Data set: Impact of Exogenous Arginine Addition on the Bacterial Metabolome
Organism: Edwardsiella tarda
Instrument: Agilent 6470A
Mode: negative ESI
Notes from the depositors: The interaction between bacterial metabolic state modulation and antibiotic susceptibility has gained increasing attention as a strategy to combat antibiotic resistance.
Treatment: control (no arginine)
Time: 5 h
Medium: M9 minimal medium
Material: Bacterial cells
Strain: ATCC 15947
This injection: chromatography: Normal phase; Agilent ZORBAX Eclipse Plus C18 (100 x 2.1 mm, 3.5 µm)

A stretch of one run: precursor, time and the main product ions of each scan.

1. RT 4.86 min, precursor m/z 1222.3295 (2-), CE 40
182.021 15
221.066 5
242.043 20
268.059 6
383.119 5
545.169 5
932.266 3
962.276 5
962.779 3
1153.293 3
1154.317 4
1163.318 8
1163.814 5
1172.322 16
1172.814 9
1204.322 18
1204.806 9
1205.305 3
1213.328 58
1213.819 41
1214.310 9
1222.328 100
1802.534 3
2184.608 4
2185.592 3

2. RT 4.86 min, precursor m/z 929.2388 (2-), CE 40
140.010 49
181.011 5
182.021 11
221.066 8
225.037 4
242.043 8
243.049 7
383.119 7
387.090 4
545.173 4
719.201 4
769.231 3
788.222 19
788.724 7
819.238 22
819.739 10
829.230 4
869.249 37
869.751 19
870.239 8
870.736 3
879.235 31
879.738 14
911.236 6
920.237 24
920.741 11
929.243 100
1316.396 8

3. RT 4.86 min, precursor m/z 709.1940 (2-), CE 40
99.008 26
101.023 6
113.023 12
117.018 12
128.034 19
139.000 14
153.016 7
181.011 16
195.027 4
219.051 4
221.066 4
225.037 8
243.048 14
383.120 6
387.091 6
405.102 6
545.139 33
545.645 12
567.153 6
576.160 32
576.663 10
608.682 6
626.168 100
626.668 32
627.675 6
647.235 15
658.693 15
829.222 6

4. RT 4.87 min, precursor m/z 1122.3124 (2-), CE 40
161.044 14
182.022 33
221.066 21
242.043 26
243.047 10
268.059 21
348.046 16
383.119 21
510.101 13
961.771 59
962.269 35
962.767 15
1011.781 47
1012.279 31
1012.780 16
1061.791 26
1062.285 19
1062.790 32
1063.293 28
1071.801 81
1072.302 66
1072.801 36
1103.771 11
1104.267 12
1112.794 36
1113.255 25
1113.798 10
1122.309 100

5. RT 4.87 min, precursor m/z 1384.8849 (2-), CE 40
221.066 10
242.043 21
268.058 6
383.117 8
545.170 5
707.231 3
1094.321 5
1124.327 6
1124.826 6
1253.856 5
1254.348 4
1315.357 7
1315.850 9
1316.370 6
1325.376 6
1325.885 8
1334.382 9
1334.877 9
1335.375 6
1366.368 25
1366.871 28
1367.335 11
1375.375 79
1375.877 69
1376.373 27
1384.881 100
2508.691 4
2509.700 4

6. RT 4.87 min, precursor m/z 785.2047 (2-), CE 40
113.023 24
117.018 14
139.000 20
153.016 19
161.045 9
165.016 9
181.010 22
195.027 11
221.065 10
225.038 19
243.048 44
383.120 11
387.090 15
405.101 22
549.146 8
567.156 11
626.170 28
626.671 12
657.188 23
674.664 17
675.168 13
707.196 100
707.690 34
736.711 8
785.205 20
1315.391 17
1415.381 12
1535.442 17

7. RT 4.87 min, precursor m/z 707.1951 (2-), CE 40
99.007 35
101.023 14
113.023 25
117.018 18
125.023 7
128.034 23
139.000 14
153.016 17
161.044 8
181.011 21
195.026 7
221.066 13
225.038 18
243.048 30
383.118 10
387.090 12
405.099 9
526.153 7
567.154 7
576.160 23
607.179 41
607.678 10
626.169 28
626.669 10
647.225 8
657.187 100
657.689 42
707.194 66

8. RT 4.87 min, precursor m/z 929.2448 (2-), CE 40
140.011 53
181.011 7
182.021 13
221.066 9
225.036 5
242.043 11
243.048 9
383.120 13
387.090 6
545.173 6
719.199 5
738.217 6
769.227 5
788.221 34
788.723 8
819.240 32
819.738 11
829.221 6
869.249 62
869.749 25
870.241 10
879.235 35
879.733 16
911.229 6
920.235 26
920.739 11
929.243 100
1316.365 8

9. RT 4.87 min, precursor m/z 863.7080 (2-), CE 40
171.945 15
221.235 31
393.010 8
598.080 10
622.645 15
651.656 9
672.652 11
703.667 54
704.171 12
723.675 9
732.678 24
753.681 91
753.840 11
754.179 52
754.682 10
760.141 18
782.692 12
803.690 43
804.189 23
804.692 37
805.196 16
813.694 52
814.208 21
854.698 22
855.205 15
863.711 100
922.199 21
1084.238 17

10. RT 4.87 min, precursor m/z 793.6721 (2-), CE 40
139.000 9
161.045 9
167.366 7
172.953 11
181.010 8
217.714 97
221.067 9
233.058 8
303.449 8
437.901 8
445.851 7
521.852 9
602.617 15
603.112 11
633.644 12
634.139 11
652.617 16
683.643 100
684.145 40
715.192 8
733.163 10
733.651 79
734.151 62
743.220 10
743.715 10
760.140 10

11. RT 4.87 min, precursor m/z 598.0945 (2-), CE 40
111.019 100
134.035 9
134.046 32
211.001 16
256.750 11
272.633 8
273.923 11
303.432 17
303.463 10
323.028 12
363.944 10
416.305 11
598.095 74
695.959 17
724.132 10

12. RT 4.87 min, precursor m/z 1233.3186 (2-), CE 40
182.021 41
204.003 6
221.065 9
242.043 20
255.386 5
268.059 6
348.043 6
383.119 13
545.173 10
707.232 8
765.871 5
1123.298 7
1124.299 8
1133.319 19
1133.813 10
1134.297 5
1174.309 14
1174.805 7
1183.316 50
1183.803 27
1184.301 10
1215.296 6
1215.792 6
1224.313 34
1224.811 19
1225.320 9
1233.324 100
1866.547 6

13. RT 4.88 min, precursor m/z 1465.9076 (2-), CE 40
221.066 7
242.043 17
268.059 7
303.431 4
303.465 5
383.118 12
694.386 4
1205.366 6
1205.871 6
1335.378 6
1355.397 7
1373.373 6
1396.381 10
1396.877 4
1397.387 5
1415.398 9
1415.903 8
1416.406 5
1447.404 17
1447.897 23
1448.393 14
1448.865 5
1456.401 72
1456.902 61
1457.401 36
1465.908 100
1670.988 4
1924.393 5

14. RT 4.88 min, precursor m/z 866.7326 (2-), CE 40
140.010 29
161.044 9
182.021 13
221.065 10
242.043 11
243.048 6
383.120 12
506.128 6
545.174 5
636.691 5
657.691 16
668.177 11
706.208 5
707.206 10
707.701 7
756.199 6
758.720 5
767.722 54
788.223 19
788.723 10
808.724 12
816.233 9
817.729 100
830.237 6
858.729 12
866.736 6
974.281 6
992.281 7

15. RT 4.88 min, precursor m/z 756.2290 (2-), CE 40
113.023 17
131.034 6
143.033 5
161.045 14
179.055 9
221.066 19
383.119 26
463.137 5
484.143 11
515.160 7
535.159 12
544.164 18
545.172 16
565.169 57
565.670 12
596.188 22
596.691 7
616.184 12
625.191 13
646.196 100
646.697 27
696.204 15
697.212 6
707.223 11
747.222 14
747.720 5
756.226 63
869.277 9

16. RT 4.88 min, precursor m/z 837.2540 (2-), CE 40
131.034 9
143.034 7
161.044 17
179.055 11
221.066 29
263.077 7
383.119 38
544.164 8
545.172 25
565.169 13
596.186 9
616.186 14
625.190 13
646.196 57
646.698 20
677.214 28
677.714 11
697.212 13
706.217 6
707.225 15
727.223 100
727.724 44
777.231 15
777.733 7
828.247 12
837.253 68
869.277 13
1031.332 8

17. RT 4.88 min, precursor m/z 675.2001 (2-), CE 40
99.007 79
101.023 25
113.023 29
117.018 7
119.034 9
131.034 8
143.034 8
161.044 17
179.055 15
221.066 27
382.112 9
383.119 42
454.133 14
463.137 21
463.637 7
484.142 50
484.644 14
515.161 29
515.663 8
535.158 12
544.164 12
545.171 29
565.169 100
565.671 37
615.177 17
666.195 10
675.199 39
707.225 17

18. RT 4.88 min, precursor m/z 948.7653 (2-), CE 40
140.011 35
161.044 7
182.021 15
221.066 11
242.043 11
383.119 12
506.127 6
545.172 6
650.173 5
668.180 11
707.226 5
738.719 15
739.219 5
830.235 8
839.744 8
848.748 53
849.249 22
889.752 11
890.253 5
898.757 100
899.257 47
899.758 7
939.761 12
940.257 7
948.765 89
992.287 10
1136.332 5
1154.341 6

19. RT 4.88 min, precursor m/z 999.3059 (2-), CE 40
143.034 7
161.044 17
179.055 10
221.066 35
263.077 7
383.119 47
545.171 26
707.225 20
727.223 11
758.241 8
778.238 11
787.245 9
808.250 57
808.749 28
839.268 20
839.768 11
859.265 14
868.269 7
869.279 13
889.276 100
889.777 52
890.277 10
939.284 14
939.785 8
940.289 8
990.300 15
990.800 9
999.306 96

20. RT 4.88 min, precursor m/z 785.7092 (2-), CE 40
113.023 11
140.011 50
161.045 8
182.021 21
221.066 11
242.043 18
383.119 14
414.613 6
506.127 10
545.173 6
546.656 6
555.660 11
576.665 36
577.168 9
668.181 19
677.690 9
686.696 65
687.197 21
707.209 8
727.697 13
736.704 100
737.205 42
777.704 7
787.213 29
812.226 6
830.235 14
869.279 7
1154.343 11

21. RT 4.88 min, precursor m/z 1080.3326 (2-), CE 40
161.044 16
179.055 10
221.066 34
263.077 7
383.119 46
527.161 6
545.172 27
707.226 18
808.250 8
859.266 8
869.279 14
889.276 39
889.778 24
920.296 14
920.793 7
940.292 11
940.790 7
970.304 72
970.801 46
971.299 12
1020.312 14
1020.808 10
1021.312 8
1030.299 6
1031.327 7
1071.325 16
1071.826 10
1080.331 100

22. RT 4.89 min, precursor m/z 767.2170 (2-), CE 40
113.023 16
117.018 11
139.000 11
140.010 4
153.016 10
161.044 5
181.011 17
195.026 6
221.066 8
225.037 10
243.049 19
383.119 5
387.088 9
405.100 12
567.154 7
576.160 12
607.178 9
626.168 53
626.670 21
657.187 58
657.688 26
707.195 100
707.696 43
708.200 5

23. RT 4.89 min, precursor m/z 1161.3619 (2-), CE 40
161.044 11
179.055 6
182.021 6
221.066 23
383.119 29
545.171 17
707.226 11
869.279 7
970.302 19
970.799 11
1001.319 6
1010.801 6
1021.320 6
1051.328 38
1051.828 25
1052.327 7
1060.809 14
1061.312 11
1101.340 7
1101.818 12
1102.334 9
1110.818 32
1111.317 26
1111.816 12
1151.832 10
1152.337 19
1152.829 8
1161.350 100

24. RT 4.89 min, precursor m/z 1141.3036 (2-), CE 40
161.044 3
182.021 15
221.065 6
242.043 15
268.058 6
383.119 8
545.173 5
707.239 3
851.244 3
869.274 3
881.253 5
1031.308 6
1031.804 4
1072.274 3
1073.279 3
1082.290 9
1082.785 5
1091.297 20
1091.797 11
1092.302 3
1123.299 11
1123.787 8
1132.301 47
1132.795 36
1133.265 8
1141.308 100
1640.502 6
2022.565 4

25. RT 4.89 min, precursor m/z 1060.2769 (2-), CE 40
161.044 3
182.021 15
221.066 6
242.043 20
268.059 5
383.119 6
545.175 4
770.206 3
800.223 4
869.260 5
950.276 8
950.775 3
960.263 3
992.270 5
1001.266 9
1001.765 5
1010.269 26
1010.770 16
1011.268 4
1042.269 10
1042.768 8
1051.271 40
1051.773 31
1052.270 9
1060.278 100
1418.421 3
1478.450 6
1860.498 3

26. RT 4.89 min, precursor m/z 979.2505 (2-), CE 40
140.011 51
161.044 2
182.021 13
221.067 4
242.043 15
268.058 5
383.120 5
545.173 3
689.190 3
719.196 6
719.700 2
869.251 5
879.236 2
911.232 3
920.237 9
920.739 4
929.242 23
929.743 16
930.247 2
961.241 11
961.740 6
970.246 42
970.746 29
971.240 5
979.252 100
1256.366 3
1316.385 5
1698.442 3

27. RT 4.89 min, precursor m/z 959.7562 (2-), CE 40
140.011 59
143.034 7
161.044 10
182.021 26
221.066 18
242.043 20
243.047 8
268.059 20
276.024 9
348.046 18
383.120 15
510.098 9
545.172 8
799.719 84
800.216 39
849.726 51
850.229 28
877.232 9
899.735 22
900.236 18
900.742 29
901.247 12
909.747 96
910.249 56
910.754 8
950.753 27
951.253 16
959.756 100

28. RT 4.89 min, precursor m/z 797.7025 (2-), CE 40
113.023 33
117.018 10
140.010 52
182.022 23
221.066 11
242.042 20
268.059 16
348.048 10
383.120 12
634.156 13
637.666 100
638.165 36
638.674 11
665.173 31
687.671 53
688.172 25
690.162 10
715.181 40
715.689 11
737.680 18
738.686 21
747.693 47
748.191 25
748.699 9
788.705 12
789.198 9
797.700 35
991.285 8

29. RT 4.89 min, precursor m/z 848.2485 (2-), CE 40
117.018 11
138.999 7
140.010 21
153.016 7
161.044 7
181.011 14
182.021 5
195.027 4
221.065 10
225.038 10
243.049 14
383.119 10
387.090 10
405.100 9
567.154 7
657.188 15
688.207 9
707.196 49
707.696 17
738.214 49
738.716 29
739.217 7
788.222 100
788.723 38
789.220 9
798.211 19
798.709 5
1154.331 5

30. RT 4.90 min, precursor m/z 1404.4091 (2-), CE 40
221.067 29
242.044 8
268.059 8
383.120 31
545.171 19
668.177 8
707.220 13
1154.330 8
1294.882 9
1295.396 10
1298.383 8
1303.889 34
1304.393 26
1304.896 12
1334.873 13
1335.884 10
1344.883 27
1345.399 22
1345.906 11
1353.901 100
1354.402 93
1354.898 37
1355.410 10
1386.390 10
1394.900 57
1395.403 57
1395.903 20
1478.474 8
